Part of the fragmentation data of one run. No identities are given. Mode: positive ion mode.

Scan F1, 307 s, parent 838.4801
838.481 | 100
820.586 | 31
184.072 | 10
782.421 | 1
620.329 | 1
835.789 | 1
779.463 | 1

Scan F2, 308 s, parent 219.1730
98.975 | 100
219.174 | 58
159.032 | 23
203.142 | 14
158.995 | 7
177.046 | 6
161.095 | 4
119.080 | 4
145.101 | 3
54.986 | 3

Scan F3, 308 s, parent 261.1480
98.975 | 100
99.976 | 57
158.994 | 41
141.003 | 34
160.037 | 25
159.028 | 20
177.043 | 14
159.035 | 14
140.003 | 13
201.060 | 8

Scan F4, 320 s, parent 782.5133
782.514 | 100
764.560 | 41
184.073 | 28
724.546 | 15
564.344 | 12
219.174 | 12
540.480 | 11
346.176 | 10
260.164 | 8
723.495 | 5

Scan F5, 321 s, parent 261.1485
98.975 | 100
159.032 | 30
140.000 | 24
141.003 | 18
261.152 | 17
201.065 | 17
99.978 | 14
140.982 | 13
160.035 | 11
157.061 | 11

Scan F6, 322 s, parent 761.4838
761.487 | 100
219.173 | 97
723.544 | 77
184.072 | 64
731.521 | 58
688.397 | 40
732.027 | 38
680.436 | 35
540.473 | 33
632.329 | 27

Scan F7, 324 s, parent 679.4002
679.399 | 100
59.062 | 10
621.352 | 6
184.072 | 3
119.084 | 1
677.241 | 1
621.327 | 1

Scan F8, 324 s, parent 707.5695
707.570 | 100
648.495 | 30
524.502 | 17
494.494 | 2
500.485 | 2
518.491 | 1
184.071 | 1
705.298 | 1
705.323 | 1
86.098 | 1

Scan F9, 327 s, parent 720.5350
720.537 | 100
184.072 | 10
500.481 | 9
621.343 | 9
518.496 | 7
691.504 | 5
519.497 | 4
100.112 | 3
690.995 | 2
346.015 | 2

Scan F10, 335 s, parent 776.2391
593.456 | 100
717.452 | 76
776.229 | 69
184.073 | 63
355.070 | 52
371.102 | 43
741.195 | 27
689.555 | 23
429.090 | 23
503.108 | 19

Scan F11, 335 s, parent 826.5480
808.587 | 100
184.073 | 28
643.470 | 4
767.464 | 4

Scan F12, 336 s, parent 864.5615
864.555 | 100
805.479 | 19
846.602 | 13
806.508 | 5
184.072 | 5
681.490 | 2
808.576 | 1
805.530 | 1
861.813 | 1
804.465 | 1

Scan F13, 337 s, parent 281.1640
151.028 | 100
150.026 | 88
149.023 | 54
207.092 | 18
281.164 | 17
206.091 | 8
123.031 | 6
121.028 | 4
57.081 | 4
122.031 | 3

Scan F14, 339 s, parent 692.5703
692.569 | 100
184.073 | 46
185.075 | 11
186.077 | 11
610.326 | 2
301.139 | 2
124.999 | 2
414.267 | 2
690.273 | 2
413.265 | 1

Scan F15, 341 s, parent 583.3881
219.173 | 100
583.387 | 65
238.083 | 10
237.077 | 7
203.141 | 6
383.140 | 4
454.238 | 2

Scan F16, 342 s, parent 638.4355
621.310 | 100
638.434 | 87
509.190 | 27
88.112 | 20
565.250 | 16
453.120 | 7
271.205 | 5
335.179 | 4
279.114 | 3
223.050 | 3

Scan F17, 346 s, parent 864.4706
805.479 | 100
864.473 | 76
806.510 | 61
846.601 | 41
804.497 | 18
184.072 | 12
681.484 | 10
681.537 | 8
808.448 | 5
806.573 | 4

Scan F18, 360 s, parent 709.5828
709.584 | 100
650.510 | 31
526.518 | 15
496.506 | 2
502.498 | 1
520.509 | 1
184.072 | 1
707.297 | 1

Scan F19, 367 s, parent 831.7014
831.697 | 100
184.072 | 88
772.490 | 13
813.614 | 11
648.500 | 8
185.075 | 7
645.488 | 7
647.492 | 5
744.557 | 4
771.485 | 3

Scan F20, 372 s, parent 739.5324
680.502 | 100
556.509 | 60
737.192 | 2
146.981 | 2

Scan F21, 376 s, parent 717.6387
184.073 | 100
699.581 | 10
125.000 | 7
715.280 | 5
86.098 | 3

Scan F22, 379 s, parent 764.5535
764.559 | 100
579.537 | 54
184.073 | 21
623.505 | 10

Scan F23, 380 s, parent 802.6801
802.683 | 100
184.073 | 24
86.097 | 7
731.615 | 5
784.587 | 5
219.175 | 4
478.329 | 3
579.534 | 3
619.470 | 3
527.338 | 2

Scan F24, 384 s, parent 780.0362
721.482 | 100
597.488 | 78
575.506 | 22
184.073 | 16
146.982 | 12
778.041 | 4
465.241 | 3

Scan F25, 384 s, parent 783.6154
184.073 | 100
185.076 | 35
781.048 | 8
125.000 | 5

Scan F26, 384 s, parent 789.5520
789.547 | 100
184.073 | 18
478.331 | 11
526.333 | 6
502.331 | 5
661.426 | 5
185.076 | 4
661.930 | 3
575.503 | 3
783.569 | 3

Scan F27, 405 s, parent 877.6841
877.683 | 100
795.567 | 11
806.604 | 11
184.073 | 6
86.097 | 5
612.509 | 3
817.517 | 2
198.087 | 2
760.584 | 2
822.596 | 1

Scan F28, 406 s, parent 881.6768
881.676 | 100
823.602 | 10
810.604 | 8
86.097 | 5
756.550 | 3
764.535 | 2
821.577 | 2
198.092 | 2
821.488 | 2
822.615 | 1

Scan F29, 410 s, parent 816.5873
816.590 | 100
757.516 | 17
184.073 | 7
633.522 | 4
506.361 | 2
611.543 | 1
550.330 | 1
504.345 | 1
478.330 | 1
758.574 | 1

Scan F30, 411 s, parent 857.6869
798.516 | 100
674.522 | 86
673.518 | 13
797.509 | 9
652.541 | 9
146.981 | 4
799.517 | 3

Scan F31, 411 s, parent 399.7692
321.211 | 100
339.221 | 27
399.770 | 22
295.194 | 16
322.216 | 16
313.205 | 7
124.999 | 6
163.015 | 6
340.223 | 5
162.949 | 3

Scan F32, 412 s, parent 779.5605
779.562 | 100
504.345 | 13
478.328 | 11
184.072 | 7
651.437 | 5
577.523 | 5
720.535 | 4
651.943 | 3
739.465 | 2
777.524 | 2

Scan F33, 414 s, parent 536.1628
536.167 | 100
281.051 | 94
503.109 | 33
519.141 | 30
415.037 | 25
299.062 | 19
326.966 | 16
147.065 | 14
341.018 | 11
221.083 | 7

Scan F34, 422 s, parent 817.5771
817.578 | 100
184.074 | 25
810.602 | 21
506.357 | 12
526.328 | 7
502.329 | 5
758.525 | 5
675.444 | 4
125.000 | 4
524.366 | 3

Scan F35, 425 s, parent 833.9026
184.074 | 100
774.515 | 34
650.523 | 34
775.520 | 7
808.589 | 7
649.518 | 6
651.527 | 6
786.603 | 5
125.000 | 3
628.537 | 3

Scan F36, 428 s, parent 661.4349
661.438 | 100
605.375 | 25
549.313 | 18
493.251 | 12
264.271 | 5
437.188 | 3
282.281 | 1
252.269 | 1
381.128 | 1

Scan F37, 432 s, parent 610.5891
610.585 | 100
59.062 | 24
283.263 | 11
534.523 | 4
558.541 | 3
510.521 | 2
255.232 | 1
608.635 | 1
575.494 | 1
311.298 | 1

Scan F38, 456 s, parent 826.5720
184.073 | 100
767.500 | 66
162.955 | 7
823.951 | 5
643.506 | 3

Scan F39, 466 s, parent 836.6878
777.599 | 100
184.073 | 85
653.605 | 47
777.544 | 41
653.551 | 33
631.567 | 9
776.595 | 7
652.601 | 6
833.935 | 5
146.981 | 5

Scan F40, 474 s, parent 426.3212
426.319 | 100
417.314 | 15
162.945 | 14
264.270 | 11
417.815 | 9
222.022 | 4
240.032 | 3
321.213 | 3
404.315 | 2
86.098 | 2

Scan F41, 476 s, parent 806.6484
806.649 | 100
184.072 | 6
623.501 | 2
747.492 | 2
747.603 | 1
777.104 | 1
586.594 | 1
311.296 | 1
747.532 | 1
604.605 | 1

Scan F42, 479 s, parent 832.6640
832.662 | 100
773.509 | 20
649.518 | 17
626.588 | 7
750.581 | 7
803.123 | 3
184.073 | 3
630.621 | 2
774.632 | 2
809.662 | 2

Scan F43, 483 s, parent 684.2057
684.205 | 100
429.090 | 30
341.018 | 22
355.070 | 12
221.084 | 5
666.641 | 4
281.052 | 3
359.029 | 3
266.998 | 3
207.032 | 2

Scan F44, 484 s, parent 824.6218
765.597 | 100
641.605 | 54
184.072 | 16
764.594 | 9
640.598 | 6
765.542 | 6
641.551 | 4

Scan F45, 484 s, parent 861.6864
861.682 | 100
652.604 | 28
776.598 | 23
802.609 | 19
835.666 | 14
678.619 | 11
802.541 | 5
678.558 | 3
831.656 | 3
811.574 | 2

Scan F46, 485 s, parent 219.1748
98.975 | 100
219.174 | 65
159.032 | 36
203.142 | 22
158.995 | 8
54.987 | 7
177.042 | 6
119.087 | 5
116.985 | 3
71.953 | 3

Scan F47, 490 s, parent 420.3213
420.320 | 100
411.315 | 24
162.946 | 14
264.267 | 8
411.816 | 6
403.137 | 4
244.136 | 3
313.010 | 3
281.011 | 3
325.043 | 3

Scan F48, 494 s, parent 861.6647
861.666 | 100
823.669 | 11
802.608 | 10
831.654 | 8
678.621 | 6
832.155 | 6
764.594 | 4
824.666 | 4
678.557 | 3
802.546 | 3

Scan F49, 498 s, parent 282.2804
282.279 | 100
151.026 | 13
152.030 | 12
150.025 | 9
180.978 | 6
149.022 | 3
208.093 | 2
101.951 | 2
57.074 | 2
265.166 | 2

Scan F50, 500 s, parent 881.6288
881.628 | 100
823.667 | 50
764.596 | 14
640.602 | 5
184.072 | 1

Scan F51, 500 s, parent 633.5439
633.544 | 100
264.268 | 9
615.630 | 5
265.272 | 5
283.283 | 1
601.359 | 1
252.266 | 1
523.483 | 1
278.278 | 1
282.282 | 1

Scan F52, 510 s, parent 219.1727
98.976 | 100
219.174 | 56
159.032 | 40
203.141 | 14
158.997 | 9
177.041 | 8
187.110 | 5
119.085 | 4
116.985 | 4
54.987 | 4

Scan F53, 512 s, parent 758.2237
758.225 | 100
281.051 | 17
503.109 | 15
429.089 | 10
341.019 | 7
355.070 | 6
415.038 | 6
184.072 | 5
221.084 | 4
299.062 | 3

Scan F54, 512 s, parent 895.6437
895.643 | 100
837.683 | 56
778.611 | 18
654.614 | 6
810.596 | 4

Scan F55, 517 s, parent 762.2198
184.072 | 100
762.221 | 64
185.076 | 4
507.105 | 3
283.047 | 3
343.015 | 3

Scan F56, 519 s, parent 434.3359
434.338 | 100
425.334 | 18
162.945 | 11
356.935 | 11
373.960 | 10
278.284 | 9
425.834 | 9
374.951 | 7
264.276 | 4
222.018 | 4

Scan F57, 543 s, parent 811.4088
811.408 | 100
184.073 | 42
709.382 | 37
752.528 | 12
628.535 | 8
185.076 | 5
606.550 | 3
707.535 | 2
709.553 | 2

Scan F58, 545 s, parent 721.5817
721.579 | 100
397.275 | 10
59.062 | 4
580.537 | 3
451.222 | 2
719.256 | 1
347.292 | 1

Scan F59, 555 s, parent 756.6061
756.609 | 100
696.588 | 40
337.242 | 20
355.254 | 5
397.293 | 2
184.073 | 1
416.309 | 1

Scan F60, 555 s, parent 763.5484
681.625 | 100
184.072 | 25
317.178 | 8
680.622 | 8
335.190 | 8
703.611 | 7
508.506 | 6
745.736 | 4
509.515 | 4
185.078 | 3

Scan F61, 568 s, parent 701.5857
701.587 | 100
319.225 | 2
699.345 | 1
581.542 | 1
333.242 | 1
301.211 | 1
603.534 | 1
184.073 | 1
683.671 | 1
699.281 | 1

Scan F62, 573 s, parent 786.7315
786.734 | 100
184.072 | 57
784.067 | 2
744.629 | 2

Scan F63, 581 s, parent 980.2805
980.282 | 100
429.088 | 13
503.108 | 10
281.051 | 8
355.070 | 8
341.017 | 4
221.082 | 3
415.037 | 2
963.251 | 2
945.810 | 1

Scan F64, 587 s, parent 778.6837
778.693 | 100
522.525 | 86
743.624 | 82
549.489 | 41
760.756 | 32
761.636 | 21
473.327 | 18
540.536 | 17
221.047 | 16
535.472 | 15

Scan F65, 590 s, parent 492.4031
102.128 | 100
149.022 | 82
492.405 | 36
475.297 | 28
307.111 | 25
121.026 | 22
363.172 | 14
419.236 | 14
436.239 | 11
432.812 | 6

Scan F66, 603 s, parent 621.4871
621.486 | 100
509.188 | 6
565.252 | 3
337.274 | 2
543.922 | 2
267.210 | 2
243.208 | 1
271.204 | 1
604.432 | 1
603.610 | 1

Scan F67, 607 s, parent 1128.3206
1128.321 | 100
429.090 | 13
355.070 | 11
281.051 | 4
503.110 | 4
1111.294 | 4
221.083 | 3
295.103 | 2
341.018 | 2
369.124 | 2

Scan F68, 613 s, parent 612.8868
612.885 | 100
552.911 | 2
81.070 | 1
149.130 | 1

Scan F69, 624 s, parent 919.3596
919.354 | 100
614.896 | 74
613.892 | 52
615.900 | 10
612.888 | 6
916.389 | 2

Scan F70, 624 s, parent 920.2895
920.301 | 100
615.901 | 51
614.898 | 48
613.895 | 21
616.904 | 3
612.890 | 2
917.391 | 1

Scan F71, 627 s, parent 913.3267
913.322 | 100
609.866 | 35
608.859 | 31
610.872 | 31
611.878 | 21
612.884 | 12
613.889 | 6
607.852 | 3
592.537 | 3
896.778 | 2

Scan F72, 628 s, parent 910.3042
910.307 | 100
608.860 | 18
606.847 | 17
607.856 | 17
605.842 | 13
601.522 | 11
610.873 | 11
609.867 | 11
603.538 | 8
611.881 | 7

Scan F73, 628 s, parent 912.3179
912.317 | 100
608.861 | 26
609.868 | 24
607.855 | 24
591.536 | 18
610.874 | 15
611.879 | 11
612.885 | 6
895.775 | 6
625.519 | 5

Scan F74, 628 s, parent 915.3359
915.336 | 100
611.881 | 44
610.874 | 42
612.886 | 28
613.892 | 10
609.868 | 5
614.896 | 1

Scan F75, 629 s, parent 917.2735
612.887 | 100
613.893 | 64
611.880 | 11
614.896 | 6

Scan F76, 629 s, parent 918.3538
918.353 | 100
613.893 | 88
614.898 | 13
612.887 | 13

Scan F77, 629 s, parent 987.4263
987.426 | 100
923.310 | 84
929.757 | 14
88.113 | 10
905.759 | 6
613.888 | 4
634.868 | 4
923.866 | 2

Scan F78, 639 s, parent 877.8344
578.524 | 100
604.540 | 79
577.520 | 52
576.508 | 43
580.539 | 37
603.536 | 35
575.504 | 22
579.536 | 19
606.555 | 10
860.780 | 5

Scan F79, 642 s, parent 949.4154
949.403 | 100
644.942 | 35
645.947 | 20
612.889 | 17
613.891 | 13
665.666 | 3
931.923 | 3
643.937 | 3
923.788 | 3
614.898 | 1

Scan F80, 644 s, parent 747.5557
747.562 | 100
369.351 | 28
319.194 | 24
379.215 | 9
337.205 | 5
147.115 | 2
161.133 | 2
233.225 | 2
257.228 | 1
243.209 | 1

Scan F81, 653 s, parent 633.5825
633.585 | 100
264.269 | 10
265.272 | 9
615.628 | 3
282.279 | 2
283.283 | 1
252.267 | 1
603.632 | 1
253.273 | 1
123.117 | 1

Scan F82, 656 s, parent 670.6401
370.355 | 100
371.359 | 69
369.351 | 43
670.642 | 29
135.117 | 3
147.116 | 3
161.132 | 3
163.147 | 2
149.130 | 2
162.135 | 2

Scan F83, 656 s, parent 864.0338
590.562 | 100
564.545 | 68
563.537 | 58
579.533 | 58
577.528 | 37
589.546 | 30
846.789 | 26
855.805 | 22
578.523 | 20
565.527 | 20

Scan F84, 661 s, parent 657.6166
657.616 | 100
369.351 | 18
289.271 | 16
370.355 | 13
161.131 | 2
147.116 | 1
175.148 | 1
243.209 | 1
135.115 | 1
149.131 | 1

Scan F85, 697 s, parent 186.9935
104.992 | 100
169.965 | 44
127.956 | 32
186.994 | 26
145.096 | 12
55.057 | 7
85.947 | 7
88.021 | 5
127.089 | 5
169.085 | 4

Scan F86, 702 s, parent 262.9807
262.982 | 100
104.992 | 65
132.138 | 30
143.055 | 19
203.112 | 15
142.975 | 14
101.007 | 14
101.950 | 13
162.006 | 12
161.063 | 10

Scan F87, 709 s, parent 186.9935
104.992 | 100
127.955 | 45
169.966 | 30
186.994 | 20
145.095 | 11
85.945 | 8
88.022 | 6
127.090 | 3
113.937 | 3
169.104 | 3

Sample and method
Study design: Pregnant sheep were exposed to three doses of bisphenol A (BPA) during gestation, and plasma lipid profiles were compared with untreated controls. The aim is to test whether gestational BPA exposure alters circulating free fatty acids and causes dyslipidemia.
Run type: pooled QC
Dataset: Metabolomics Workbench ST000686 - GNPS - Lipodomics and Gestational bisphenol A (BPA) exposure
